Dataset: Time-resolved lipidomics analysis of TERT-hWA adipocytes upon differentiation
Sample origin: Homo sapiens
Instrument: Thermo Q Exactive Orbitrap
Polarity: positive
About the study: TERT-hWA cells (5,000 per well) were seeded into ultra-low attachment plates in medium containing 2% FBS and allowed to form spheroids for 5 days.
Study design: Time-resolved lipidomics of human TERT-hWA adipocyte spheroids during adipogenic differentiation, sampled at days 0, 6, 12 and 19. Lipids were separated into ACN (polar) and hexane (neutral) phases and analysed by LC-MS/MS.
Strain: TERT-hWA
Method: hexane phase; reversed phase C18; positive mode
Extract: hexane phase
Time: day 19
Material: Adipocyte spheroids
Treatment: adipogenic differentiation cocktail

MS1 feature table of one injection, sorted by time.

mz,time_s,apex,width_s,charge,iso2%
378.358,238,1.4e5,161,1,-
346.010,238,2.5e4,192,-,-
488.799,238,2.2e4,138,-,-
309.284,238,2.0e4,59,-,-
302.269,238,1.7e4,38,-,-
374.269,241,2.5e5,8,-,-
402.301,241,2.0e5,8,-,-
584.474,241,1.7e5,19,1,-
369.384,241,2.8e4,13,-,-
390.799,241,2.4e4,147,-,-
408.781,241,2.3e4,200,-,-
294.170,241,1.8e4,69,-,-
356.353,243,4.2e4,258,-,-
281.843,243,1.8e4,43,-,-
458.787,243,1.7e4,32,-,-
333.300,246,5.8e4,252,-,-
301.294,246,2.8e4,11,-,-
540.448,249,2.5e5,27,1,-
389.209,249,6.5e4,13,-,-
667.480,249,3.8e4,16,-,-
645.467,251,5.4e4,11,2,-
482.856,251,3.5e4,179,-,-
349.237,251,2.3e4,27,-,-
537.150,254,6.8e4,16,-,-
623.453,254,6.6e4,13,2,-
524.452,254,2.6e4,21,-,-
372.347,254,2.2e4,27,-,-
378.335,254,2.2e4,32,-,-
254.197,254,1.6e4,16,-,-
371.102,257,1.6e5,16,1,17
601.440,257,9.2e4,16,2,-
375.067,257,2.6e4,200,-,-
401.411,257,2.5e4,139,-,-
314.233,257,2.2e4,19,-,-
579.427,259,1.2e5,13,2,-
358.332,259,7.1e4,99,-,-
330.300,259,4.6e4,260,-,-
506.329,259,3.0e4,13,-,-
392.796,259,2.6e4,187,-,-
335.256,259,2.1e4,21,-,-
310.851,259,1.8e4,29,-,-
557.414,262,1.4e5,13,2,-
352.233,262,2.7e4,168,-,-
576.845,262,2.3e4,24,-,-
275.237,265,2.9e4,141,-,-
257.267,265,2.2e4,43,-,-
328.248,265,2.1e4,35,-,-
264.853,265,2.0e4,24,-,-
535.401,267,1.6e5,16,2,-
282.279,267,1.0e5,16,-,-
391.342,267,5.3e4,21,-,-
406.785,267,2.7e4,232,-,-
459.266,270,2.7e5,11,1,-
513.388,270,1.5e5,19,2,-
274.165,270,2.7e4,128,-,-
284.207,270,2.3e4,59,-,-
425.306,273,5.3e4,16,-,-
498.278,273,4.3e4,86,-,-
394.295,273,3.5e4,59,-,-
261.222,273,2.8e4,168,-,-
392.374,275,1.5e5,24,1,-
491.375,275,1.2e5,19,2,-
347.316,275,8.6e4,16,-,-
964.715,275,3.2e4,13,-,-
356.316,275,2.2e4,48,-,-
429.406,278,1.3e5,126,-,-
408.311,278,1.2e5,81,-,-
469.362,278,1.1e5,14,2,-
920.689,278,4.2e4,14,-,-
480.389,278,2.4e4,48,-,-
280.248,278,2.2e4,101,-,-
393.289,281,1.5e5,27,-,-
494.173,281,9.5e4,11,-,-
431.385,281,9.3e4,11,-,-
348.347,284,1.5e5,22,1,-
303.290,284,1.4e5,16,-,-
447.349,284,6.5e4,24,-,-
325.271,284,5.2e4,19,-,-
876.663,284,5.1e4,19,-,-
424.898,284,5.1e4,438,-,-
385.235,284,4.9e4,105,-,-
346.010,284,2.3e4,16,-,-
374.222,286,1.2e5,11,-,-
353.248,286,7.0e4,11,-,-
440.870,286,5.9e4,311,-,-
492.885,286,3.5e4,406,-,-
452.358,286,2.1e4,19,-,-
357.283,286,1.9e4,38,-,-
832.636,289,5.9e4,22,-,-
256.851,289,3.1e4,49,-,-
488.799,289,2.5e4,30,-,-
272.149,289,2.4e4,173,-,-
288.253,289,2.1e4,38,-,-
788.610,292,7.8e4,16,-,-
292.864,292,3.9e4,505,-,-
323.190,292,2.4e4,243,-,-
316.939,292,2.3e4,21,-,-
283.175,292,2.0e4,11,-,-
363.253,294,1.1e5,78,-,-
450.380,294,2.8e4,75,-,-
408.919,294,2.3e4,75,-,-
356.280,297,9.6e4,113,-,-
744.584,297,6.5e4,16,-,-
745.012,297,2.4e4,19,-,-
314.233,297,2.1e4,27,-,-
502.345,300,1.4e5,8,-,-
431.385,300,1.1e5,11,-,-
519.372,300,4.5e4,21,-,-
409.314,300,4.4e4,64,-,-
406.352,300,4.1e4,121,-,-
430.409,300,3.9e4,102,-,-
911.528,300,3.0e4,21,-,-
955.497,300,2.9e4,30,-,-
934.567,300,2.8e4,21,-,-
344.316,300,2.6e4,240,-,-
370.369,300,2.4e4,24,-,-
257.100,300,2.3e4,59,-,-
283.191,300,2.3e4,19,-,-
384.348,302,1.3e5,102,1,-
406.330,302,1.3e5,105,-,-
464.127,302,7.1e4,11,-,-
700.557,302,6.9e4,19,-,-
927.502,302,5.8e4,49,1,-
377.269,302,3.9e4,92,-,-
906.573,302,3.5e4,35,-,-
373.070,302,2.8e4,222,-,-
316.285,302,2.2e4,27,-,-
563.821,302,2.0e4,27,-,-
508.858,305,3.9e4,255,-,-
340.394,305,3.7e4,108,-,-
370.129,305,2.9e4,222,-,-
253.216,305,2.6e4,230,-,-
722.499,305,2.3e4,16,-,-
656.532,308,6.2e4,24,-,-
681.495,308,5.1e4,40,2,-
572.846,308,2.8e4,27,-,-
422.304,308,2.4e4,19,-,-
339.288,308,2.4e4,40,-,-
317.305,310,1.1e5,35,-,-
362.363,310,7.5e4,43,-,-
444.323,310,4.1e4,70,-,-
310.913,310,2.4e4,27,-,-
429.844,310,2.2e4,29,-,-
612.505,313,7.5e4,19,-,-
572.433,313,5.7e4,14,-,-
342.301,313,5.3e4,577,-,-
566.816,313,3.2e4,24,-,-
462.147,313,3.2e4,166,-,-
375.066,313,2.9e4,27,-,-
262.253,313,2.7e4,259,-,-
703.508,313,2.6e4,49,-,-
357.283,313,2.2e4,11,-,-
472.379,316,5.0e4,65,-,-
659.482,316,4.7e4,67,2,-
357.300,316,3.9e4,38,-,-
388.254,316,3.1e4,153,-,-
356.316,316,2.3e4,30,-,-
568.479,319,8.7e4,19,-,-
637.469,319,7.9e4,35,2,-
615.456,319,6.9e4,57,2,-
407.333,319,3.4e4,97,-,-
379.282,319,3.4e4,60,-,-
418.810,319,3.0e4,179,-,-
324.275,319,3.0e4,27,-,-
283.150,319,2.7e4,33,-,-
634.447,321,2.6e5,8,-,-
593.442,321,8.2e4,33,2,-
329.353,321,3.8e4,19,-,-
412.415,321,2.6e4,27,-,-
431.918,321,2.3e4,19,-,-
310.311,324,1.8e5,11,-,-
328.321,324,1.1e5,22,-,-
358.854,324,8.8e4,583,-,-
571.430,324,6.5e4,73,2,-
291.872,324,2.9e4,121,-,-
524.452,327,8.5e4,16,-,-
416.813,327,4.2e4,425,-,-
324.237,327,4.0e4,545,-,-
498.828,327,3.4e4,273,-,-
583.879,327,2.8e4,65,-,-
549.417,329,8.0e4,49,2,-
562.818,329,3.8e4,126,-,-
798.594,329,3.2e4,11,-,-
390.799,329,2.7e4,22,-,-
391.258,332,1.2e5,43,-,-
436.311,332,1.1e5,54,-,-
480.426,332,8.3e4,16,-,-
391.306,332,7.7e4,43,-,-
527.404,332,7.5e4,49,2,-
436.367,332,6.5e4,33,-,-
413.290,332,4.1e4,30,-,-
502.411,332,3.8e4,32,-,-
436.383,332,3.7e4,16,-,-
406.785,332,3.2e4,25,-,-
436.303,332,3.1e4,35,-,-
481.255,332,3.1e4,24,-,-
295.227,332,2.9e4,11,-,-
330.264,332,2.5e4,43,-,-
265.180,332,2.4e4,89,-,-
450.358,335,1.9e5,68,1,-
871.561,335,5.3e4,46,-,-
478.353,335,5.1e4,78,-,-
348.825,335,5.0e4,445,-,-
362.327,335,4.3e4,108,-,-
493.409,338,1.1e5,35,-,-
296.243,338,8.3e4,561,-,-
334.837,338,4.8e4,433,-,-
505.391,338,4.1e4,35,2,-
304.212,338,3.0e4,41,-,-
566.816,338,2.7e4,38,-,-
514.876,338,2.4e4,30,-,-
436.400,340,1.1e5,16,-,-
494.831,340,6.0e4,498,-,-
507.369,340,5.3e4,67,-,-
368.265,340,3.0e4,43,-,-
316.248,340,2.9e4,19,-,-
285.243,340,2.6e4,24,-,-
562.366,343,2.8e5,54,1,-
458.421,343,2.3e5,11,-,-
301.237,343,1.4e5,11,-,-
434.324,343,9.6e4,16,-,-
372.882,343,7.5e4,297,-,-
482.856,343,4.3e4,59,-,-
350.822,343,4.2e4,298,-,-
291.872,343,3.7e4,286,-,-
483.378,343,3.4e4,35,-,-
274.165,343,3.2e4,33,-,-
370.368,343,3.0e4,24,-,-
269.175,343,2.8e4,137,-,-
709.825,343,2.7e4,19,-,-
550.390,346,2.9e5,11,1,-
851.593,346,1.1e5,11,-,-
470.364,346,1.1e5,13,-,-
290.867,346,1.0e5,534,-,-
425.305,346,1.0e5,13,-,-
402.825,346,7.8e4,595,-,-
557.446,346,3.9e4,30,-,-
354.337,346,3.7e4,30,-,-
286.274,346,3.3e4,175,-,-
256.851,346,3.1e4,19,-,-
381.341,346,2.8e4,73,-,-
360.851,348,3.3e4,202,-,-
280.097,348,3.1e4,108,-,-
429.262,348,2.6e4,13,-,-
264.852,348,2.5e4,13,-,-
567.321,351,1.5e5,54,1,-
420.369,351,8.9e4,78,-,-
405.300,351,7.4e4,35,-,-
427.282,351,5.5e4,51,-,-
1131.618,351,5.0e4,13,-,-
340.931,351,3.4e4,108,-,-
519.379,351,3.3e4,32,-,-
1104.626,354,4.2e4,11,-,-
258.170,354,3.2e4,83,-,-
370.129,354,2.7e4,11,-,-
266.139,354,2.6e4,38,-,-
376.342,357,3.0e4,54,-,-
371.101,359,1.2e5,16,-,-
506.210,359,1.0e5,11,-,-
449.324,359,6.3e4,19,-,-
473.321,359,5.4e4,70,-,-
491.349,359,4.3e4,51,-,-
377.327,359,3.4e4,67,-,-
392.796,359,3.0e4,70,-,-
955.570,362,1.1e5,14,-,-
518.376,362,9.2e4,49,-,-
583.295,362,4.1e4,62,-,-
298.311,362,3.8e4,86,-,-
497.259,365,2.7e5,51,1,-
532.392,365,1.3e5,51,1,-
478.410,365,5.4e4,62,-,-
504.322,365,3.9e4,46,-,-
504.399,365,3.4e4,24,-,-
429.844,365,3.4e4,19,-,-
740.765,365,2.7e4,40,-,-
406.785,365,2.7e4,30,-,-
290.233,365,2.1e4,32,-,-
560.423,367,2.9e5,51,1,-
519.360,367,1.8e5,51,1,-
490.345,367,1.4e5,51,-,-
546.408,367,1.2e5,57,1,-
522.311,367,9.9e4,38,1,-
364.358,367,9.5e4,24,-,-
831.575,367,4.1e4,51,-,-
983.566,370,2.6e5,19,1,29
962.635,370,1.8e5,19,1,26
990.667,370,7.8e4,19,1,-
318.228,370,3.9e4,267,-,-
967.591,373,1.0e5,21,1,-
385.235,373,2.7e4,24,-,-
536.453,373,2.6e4,35,-,-
340.794,373,2.5e4,13,-,-
460.784,373,2.4e4,19,-,-
476.352,375,2.1e5,11,-,-
482.325,375,4.2e4,21,-,-
631.809,375,2.9e4,62,-,-
328.248,375,2.6e4,19,-,-
399.178,375,2.3e4,19,-,-
281.165,375,2.3e4,27,-,-
295.227,378,2.7e4,54,-,-
304.212,378,2.5e4,16,-,-
661.466,381,6.2e4,21,1,-
656.510,383,4.9e4,21,-,-
368.425,386,2.2e5,97,1,-
320.207,386,2.4e4,16,-,-
426.842,389,7.4e4,673,-,-
596.510,389,3.5e4,11,-,-
316.248,389,2.9e4,86,-,-
256.851,389,2.7e4,27,-,-
262.888,389,2.5e4,43,-,-
590.434,391,2.7e5,11,-,-
541.285,391,2.5e5,11,-,-
576.418,391,2.3e5,11,-,-
470.364,391,2.2e5,11,-,-
425.305,391,2.0e5,11,-,-
495.395,391,1.3e5,8,-,-
444.288,391,3.8e4,473,-,-
335.221,391,3.3e4,78,-,-
373.070,391,3.2e4,110,-,-
346.010,391,2.6e4,21,-,-
508.189,391,2.4e4,16,-,-
282.192,391,2.4e4,32,-,-
550.349,394,1.3e5,11,-,-
552.484,394,4.1e4,32,-,-
752.791,394,2.9e4,67,-,-
324.275,394,2.8e4,54,-,-
371.885,394,2.7e4,24,-,-
280.248,394,2.6e4,38,-,-
259.123,394,2.4e4,59,-,-
326.342,397,1.7e5,59,1,-
431.316,397,4.3e4,21,-,-
453.299,397,3.4e4,19,-,-
407.334,397,3.1e4,54,-,-
299.147,397,2.8e4,75,-,-
404.332,399,1.8e5,8,-,-
467.400,399,7.4e4,13,-,-
422.343,399,6.3e4,11,-,-
302.233,399,3.0e4,81,-,-
628.195,399,2.4e4,11,-,-
476.374,402,4.8e4,24,-,-
508.458,405,5.6e4,30,-,-
399.347,405,3.2e4,40,-,-
494.354,408,3.8e4,19,-,-
557.446,408,2.6e4,37,-,-
319.285,408,2.5e4,30,-,-
572.453,410,7.5e4,13,-,-
577.408,410,7.1e4,16,-,-
509.325,410,3.9e4,24,-,-
520.402,413,6.5e4,11,-,-
572.848,413,3.8e4,81,-,-
352.233,413,3.0e4,135,-,-
496.340,413,2.8e4,19,-,-
278.269,413,2.4e4,19,-,-
516.427,415,1.6e5,35,1,-
488.395,415,1.6e5,38,1,91
493.351,415,1.1e5,32,-,-
464.431,415,8.0e4,19,-,-
513.322,415,5.8e4,11,-,-
431.238,415,3.0e4,21,-,-
460.783,415,2.8e4,13,-,-
283.226,415,2.8e4,56,-,-
371.400,415,2.7e4,21,-,-
467.314,421,1.1e5,27,1,-
355.069,421,6.5e4,11,-,-
297.082,421,5.4e4,11,-,-
804.264,424,2.9e5,14,1,64
445.332,424,1.3e5,30,1,-
300.896,424,1.2e5,651,-,-
340.358,424,7.6e4,49,-,-
1187.680,424,6.9e4,11,-,-
538.800,424,6.4e4,501,-,-
371.101,424,6.3e4,22,-,-
672.131,424,5.8e4,24,1,-
580.228,426,2.2e5,19,1,30
687.415,426,2.0e5,8,-,-
285.243,426,2.7e4,35,-,-
1159.685,429,1.5e5,11,1,-
1138.757,429,9.5e4,11,1,-
420.405,429,8.8e4,46,-,-
564.367,429,7.9e4,11,-,-
901.652,429,7.8e4,24,1,-
293.174,429,3.7e4,78,-,-
432.327,432,2.5e5,11,-,-
448.400,432,4.5e4,51,-,-
439.872,432,2.9e4,35,-,-
288.253,432,2.8e4,64,-,-
436.871,434,8.9e4,566,-,-
505.401,434,4.8e4,11,-,-
429.844,434,3.6e4,248,-,-
484.801,434,3.5e4,264,-,-
384.208,434,3.3e4,86,-,-
740.765,434,3.2e4,30,-,-
315.178,434,2.8e4,81,-,-
492.443,437,1.3e5,38,1,-
447.373,437,1.1e5,35,-,-
492.435,437,8.9e4,38,-,-
534.416,437,6.2e4,38,-,-
359.254,437,5.7e4,476,-,-
887.638,437,4.3e4,43,-,-
742.762,437,3.5e4,19,-,-
